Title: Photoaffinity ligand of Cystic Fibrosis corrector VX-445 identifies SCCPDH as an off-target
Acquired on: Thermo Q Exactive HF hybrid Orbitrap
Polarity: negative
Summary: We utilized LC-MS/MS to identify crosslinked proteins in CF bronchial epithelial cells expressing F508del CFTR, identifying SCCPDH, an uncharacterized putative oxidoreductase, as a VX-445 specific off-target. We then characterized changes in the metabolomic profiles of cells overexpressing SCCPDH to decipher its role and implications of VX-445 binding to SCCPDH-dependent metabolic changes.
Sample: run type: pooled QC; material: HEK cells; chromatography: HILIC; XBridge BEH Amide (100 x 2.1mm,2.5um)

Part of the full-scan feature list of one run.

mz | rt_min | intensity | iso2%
162.838 | 2.39 | 6.0e4 | -
173.045 | 2.40 | 7.1e4 | -
161.025 | 2.40 | 4.3e4 | -
201.042 | 2.42 | 7.0e4 | -
246.045 | 2.42 | 3.7e4 | -
786.531 | 2.44 | 5.8e4 | -
448.180 | 2.46 | 1.5e5 | -
160.029 | 2.46 | 9.8e4 | -
192.998 | 2.46 | 8.4e4 | -
188.949 | 2.46 | 8.3e4 | -
760.514 | 2.47 | 1.7e5 | -
325.008 | 2.47 | 1.0e5 | -
368.999 | 2.47 | 5.9e4 | -
371.014 | 2.47 | 5.7e4 | -
355.020 | 2.49 | 9.2e4 | -
319.002 | 2.49 | 6.6e4 | -
231.967 | 2.50 | 1.6e5 | -
259.001 | 2.50 | 1.1e5 | -
221.012 | 2.50 | 1.7e5 | -
323.006 | 2.50 | 1.5e5 | -
234.976 | 2.50 | 1.1e5 | -
341.004 | 2.50 | 9.9e4 | -
308.998 | 2.50 | 7.8e4 | -
399.009 | 2.50 | 6.7e4 | -
405.017 | 2.50 | 6.5e4 | -
89.018 | 2.52 | 1.7e5 | -
233.044 | 2.52 | 6.5e4 | -
288.986 | 2.52 | 6.0e4 | -
88.967 | 2.53 | 1.7e5 | -
885.551 | 2.53 | 1.4e5 | -
788.545 | 2.53 | 1.3e5 | -
157.011 | 2.53 | 1.1e5 | -
291.008 | 2.54 | 1.2e5 | -
229.952 | 2.54 | 1.2e5 | -
134.030 | 2.54 | 6.9e4 | -
89.232 | 2.56 | 2.1e5 | -
336.993 | 2.56 | 5.0e4 | -
389.006 | 2.56 | 4.9e4 | -
155.951 | 2.56 | 1.1e5 | -
174.059 | 2.56 | 9.5e4 | -
252.088 | 2.56 | 8.5e4 | -
419.033 | 2.56 | 4.0e4 | -
363.008 | 2.56 | 3.7e4 | -
487.021 | 2.57 | 6.2e4 | -
421.012 | 2.57 | 4.2e4 | -
72.993 | 2.57 | 3.6e4 | -
238.995 | 2.57 | 3.6e4 | -
175.061 | 2.58 | 4.0e4 | -
373.011 | 2.58 | 9.3e4 | -
273.017 | 2.58 | 8.5e4 | -
358.995 | 2.58 | 6.5e4 | -
789.549 | 2.58 | 5.3e4 | -
387.009 | 2.58 | 3.4e4 | -
463.022 | 2.59 | 4.6e4 | -
445.031 | 2.59 | 3.4e4 | -
252.991 | 2.59 | 3.4e4 | -
397.030 | 2.59 | 2.9e4 | -
134.046 | 2.60 | 9.2e4 | -
433.012 | 2.60 | 7.2e4 | -
437.023 | 2.60 | 5.9e4 | -
320.998 | 2.60 | 5.2e4 | -
551.034 | 2.60 | 3.7e4 | -
515.015 | 2.60 | 3.5e4 | -
381.038 | 2.60 | 2.6e4 | -
80.917 | 2.61 | 1.2e5 | -
150.055 | 2.61 | 7.1e4 | -
397.011 | 2.61 | 4.5e4 | -
468.993 | 2.61 | 3.6e4 | -
265.010 | 2.61 | 3.0e4 | -
483.046 | 2.61 | 2.9e4 | -
221.004 | 2.61 | 2.8e4 | -
485.025 | 2.61 | 2.7e4 | -
431.033 | 2.61 | 2.6e4 | -
434.991 | 2.61 | 2.5e4 | -
887.566 | 2.62 | 1.0e5 | -
321.018 | 2.62 | 5.5e4 | -
451.003 | 2.62 | 4.9e4 | -
417.018 | 2.62 | 4.4e4 | -
117.019 | 2.62 | 4.3e4 | -
435.008 | 2.62 | 3.9e4 | -
353.024 | 2.62 | 3.7e4 | -
533.043 | 2.62 | 3.5e4 | -
427.003 | 2.62 | 3.3e4 | -
513.038 | 2.62 | 2.9e4 | -
326.989 | 2.63 | 4.3e4 | -
240.991 | 2.63 | 4.2e4 | -
324.993 | 2.63 | 3.7e4 | -
399.026 | 2.63 | 3.5e4 | -
346.996 | 2.63 | 3.3e4 | -
419.015 | 2.63 | 3.1e4 | -
478.997 | 2.63 | 2.9e4 | -
248.999 | 2.63 | 2.8e4 | -
377.004 | 2.63 | 2.8e4 | -
393.019 | 2.63 | 2.5e4 | -
398.990 | 2.63 | 2.5e4 | -
440.999 | 2.64 | 4.1e4 | -
274.996 | 2.64 | 4.0e4 | -
329.005 | 2.64 | 3.8e4 | -
298.996 | 2.64 | 3.7e4 | -
547.022 | 2.64 | 3.6e4 | -
272.998 | 2.64 | 3.0e4 | -
495.010 | 2.64 | 2.9e4 | -
523.022 | 2.64 | 2.4e4 | -
315.008 | 2.65 | 3.5e4 | -
429.018 | 2.65 | 3.0e4 | -
483.027 | 2.65 | 2.7e4 | -
189.040 | 2.65 | 5.3e4 | -
497.006 | 2.65 | 3.0e4 | -
392.999 | 2.65 | 2.7e4 | -
463.040 | 2.65 | 2.4e4 | -
222.765 | 2.66 | 1.1e5 | -
387.026 | 2.66 | 5.7e4 | -
417.000 | 2.66 | 4.2e4 | -
473.005 | 2.66 | 4.0e4 | -
415.003 | 2.66 | 3.9e4 | -
519.027 | 2.66 | 3.7e4 | -
208.984 | 2.66 | 3.7e4 | -
463.003 | 2.66 | 3.0e4 | -
430.997 | 2.66 | 3.0e4 | -
461.006 | 2.66 | 3.0e4 | -
555.009 | 2.66 | 2.8e4 | -
411.027 | 2.66 | 2.5e4 | -
441.018 | 2.66 | 2.4e4 | -
477.000 | 2.66 | 2.4e4 | -
78.919 | 2.67 | 8.6e4 | -
192.989 | 2.67 | 4.8e4 | -
218.988 | 2.67 | 4.7e4 | -
497.025 | 2.67 | 3.7e4 | -
413.006 | 2.67 | 3.6e4 | -
380.999 | 2.67 | 3.2e4 | -
533.006 | 2.67 | 3.0e4 | -
545.025 | 2.67 | 2.6e4 | -
469.012 | 2.67 | 2.6e4 | -
511.022 | 2.67 | 2.5e4 | -
89.040 | 2.67 | 1.0e5 | -
111.008 | 2.67 | 9.7e4 | -
394.997 | 2.67 | 2.8e4 | -
451.021 | 2.67 | 2.5e4 | -
311.015 | 2.67 | 2.5e4 | -
861.552 | 2.68 | 1.7e5 | -
85.029 | 2.68 | 1.3e5 | -
106.041 | 2.68 | 6.6e4 | -
443.015 | 2.68 | 4.6e4 | -
833.520 | 2.68 | 4.0e4 | -
828.564 | 2.68 | 2.9e4 | -
557.025 | 2.68 | 2.6e4 | -
509.025 | 2.68 | 2.4e4 | -
439.021 | 2.68 | 2.4e4 | -
99.045 | 2.68 | 2.4e4 | -
382.997 | 2.69 | 3.6e4 | -
453.018 | 2.69 | 3.5e4 | -
429.000 | 2.69 | 3.1e4 | -
437.006 | 2.69 | 2.9e4 | -
253.010 | 2.69 | 2.8e4 | -
523.002 | 2.69 | 2.5e4 | -
241.758 | 2.69 | 2.5e4 | -
501.019 | 2.69 | 2.4e4 | -
318.983 | 2.69 | 2.4e4 | -
889.581 | 2.70 | 4.5e4 | -
374.990 | 2.70 | 3.9e4 | -
406.997 | 2.70 | 3.5e4 | -
224.999 | 2.70 | 3.3e4 | -
174.998 | 2.70 | 2.6e4 | -
89.041 | 2.71 | 4.9e4 | -
300.992 | 2.71 | 4.2e4 | -
250.739 | 2.71 | 3.6e4 | -
386.990 | 2.71 | 3.0e4 | -
436.987 | 2.71 | 2.5e4 | -
215.023 | 2.71 | 2.4e4 | -
224.763 | 2.71 | 9.1e4 | -
130.992 | 2.71 | 6.4e4 | -
194.988 | 2.71 | 5.0e4 | -
365.024 | 2.71 | 3.5e4 | -
537.018 | 2.71 | 3.4e4 | -
393.018 | 2.71 | 2.8e4 | -
467.033 | 2.71 | 2.4e4 | -
88.967 | 2.72 | 7.2e4 | -
220.767 | 2.72 | 5.3e4 | -
162.998 | 2.72 | 5.1e4 | -
89.083 | 2.72 | 3.6e4 | -
268.985 | 2.72 | 3.2e4 | -
561.038 | 2.72 | 2.6e4 | -
890.586 | 2.72 | 2.6e4 | -
339.008 | 2.73 | 5.5e4 | -
531.028 | 2.73 | 3.1e4 | -
475.003 | 2.73 | 2.7e4 | -
507.028 | 2.73 | 2.5e4 | -
208.786 | 2.73 | 4.2e4 | -
865.573 | 2.73 | 2.8e4 | -
272.980 | 2.73 | 2.4e4 | -
531.009 | 2.73 | 2.4e4 | -
206.789 | 2.74 | 6.2e4 | -
204.791 | 2.74 | 5.0e4 | -
186.998 | 2.74 | 4.0e4 | -
244.985 | 2.74 | 3.5e4 | -
541.013 | 2.74 | 2.7e4 | -
836.540 | 2.76 | 7.8e4 | -
383.015 | 2.76 | 5.1e4 | -
285.000 | 2.76 | 4.7e4 | -
475.022 | 2.76 | 3.5e4 | -
